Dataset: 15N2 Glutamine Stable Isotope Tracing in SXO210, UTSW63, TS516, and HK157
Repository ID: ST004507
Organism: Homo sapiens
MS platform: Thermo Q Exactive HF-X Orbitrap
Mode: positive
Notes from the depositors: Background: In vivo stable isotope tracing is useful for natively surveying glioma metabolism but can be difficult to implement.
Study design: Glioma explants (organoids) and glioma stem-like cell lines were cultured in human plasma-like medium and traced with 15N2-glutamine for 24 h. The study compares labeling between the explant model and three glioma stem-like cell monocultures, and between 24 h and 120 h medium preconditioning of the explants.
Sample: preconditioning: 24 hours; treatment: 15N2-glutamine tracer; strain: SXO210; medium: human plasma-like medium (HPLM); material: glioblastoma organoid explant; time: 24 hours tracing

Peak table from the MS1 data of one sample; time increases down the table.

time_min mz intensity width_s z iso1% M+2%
9.18 387.969 3.3e5 12 - - -
9.18 212.089 1.5e5 18 1 22 -
9.18 383.216 1.0e5 33 - - -
9.18 285.068 1.0e5 14 - - -
9.18 331.053 9.5e4 7 - - -
9.18 212.152 9.0e4 17 - - -
9.18 721.003 6.6e4 7 - - -
9.18 98.984 6.1e4 9 - - -
9.18 386.972 5.8e4 10 - - -
9.18 252.048 4.9e4 22 - - -
9.18 154.044 4.9e4 8 - - -
9.18 154.005 4.8e4 44 - - -
9.18 301.042 4.8e4 13 - - -
9.18 541.993 4.8e4 7 - - -
9.18 212.084 4.7e4 20 - - -
9.18 240.093 4.0e4 32 - - -
9.18 250.037 4.0e4 58 - - -
9.18 212.069 3.4e4 37 - - -
9.18 136.096 3.1e4 37 - - -
9.18 742.985 3.1e4 8 - - -
9.18 408.953 3.1e4 9 - - -
9.18 198.123 3.0e4 9 - - -
9.20 171.112 8.2e5 5 - - -
9.20 351.011 2.1e5 9 1 39 -
9.20 214.968 1.0e5 13 - - -
9.20 230.942 9.2e4 9 - - -
9.20 212.038 8.9e4 12 - - -
9.20 306.024 7.4e4 9 - - -
9.20 431.933 6.7e4 12 - - -
9.20 212.108 5.3e4 6 - - -
9.20 630.068 4.8e4 8 - - -
9.20 189.073 4.7e4 38 - - -
9.20 204.122 4.3e4 27 - - -
9.20 229.198 4.2e4 40 - - -
9.20 212.080 4.0e4 12 - - -
9.20 100.039 3.5e4 8 - - -
9.22 138.055 5.0e4 18 - - -
9.24 263.086 1.3e5 19 - - -
9.24 370.998 9.9e4 9 - - -
9.24 144.065 8.0e4 7 - - -
9.24 157.133 4.3e4 29 - - -
9.24 377.228 3.9e4 76 - - -
9.24 291.154 3.7e4 8 - - -
9.24 620.096 3.6e4 7 - - -
9.26 122.056 9.1e4 10 - - -
9.26 231.022 8.7e4 60 - - -
9.26 608.087 6.7e4 9 1 59 -
9.26 266.172 4.8e4 8 - - -
9.26 204.086 4.6e4 13 - - -
9.26 122.092 4.2e4 8 - - -
9.26 270.147 4.2e4 15 - - -
9.28 225.237 9.5e4 43 - - -
9.28 94.929 9.2e4 18 - - -
9.28 157.097 4.1e4 15 - - -
9.28 284.221 3.9e4 28 - - -
9.30 117.066 5.0e4 16 - - -
9.30 167.081 3.3e4 12 - - -
9.32 124.087 5.7e5 22 1 5 -
9.32 212.089 1.6e5 9 - - -
9.32 168.029 6.0e4 21 - - -
9.32 304.898 4.9e4 79 - - -
9.32 236.148 3.6e4 27 - - -
9.32 141.065 3.5e4 40 - - -
9.32 194.997 3.0e4 15 - - -
9.34 224.127 5.6e4 60 - - -
9.34 137.045 5.0e4 25 - - -
9.34 143.081 4.7e4 3 - - -
9.34 126.066 4.2e4 9 - - -
9.34 212.000 3.8e4 31 - - -
9.34 241.154 3.8e4 43 - - -
9.34 142.086 3.5e4 94 - - -
9.36 403.181 7.0e4 26 - - -
9.36 112.050 5.4e4 58 - - -
9.36 249.123 4.0e4 19 - - -
9.40 111.039 3.9e4 42 - - -
9.42 181.028 6.0e5 71 - - -
9.42 128.953 2.8e5 19 - - -
9.42 212.099 2.3e5 41 - - -
9.42 306.911 3.0e4 20 - - -
9.44 86.071 3.1e4 37 - - -
9.45 132.076 7.6e5 5 - - -
9.45 137.070 4.2e4 17 - - -
9.47 349.006 1.5e5 12 - - -
9.47 366.026 4.9e4 28 - - -
9.47 326.997 4.0e4 14 - - -
9.47 134.081 3.3e4 14 - - -
9.47 155.106 3.1e4 19 - - -
9.47 188.127 3.1e4 10 - - -
9.47 97.028 3.0e4 15 - - -
9.49 212.089 1.0e5 28 - - -
9.49 305.016 7.6e4 8 - - -
9.49 129.102 3.2e4 24 - - -
9.51 167.081 3.5e4 16 - - -
9.53 212.100 1.4e5 64 - - -
9.53 122.057 6.9e4 6 - - -
9.53 109.028 6.2e4 14 - - -
9.53 212.039 5.5e4 7 - - -
9.53 195.122 5.0e4 12 - - -
9.53 122.088 4.2e4 21 - - -
9.53 119.126 3.9e4 30 - - -
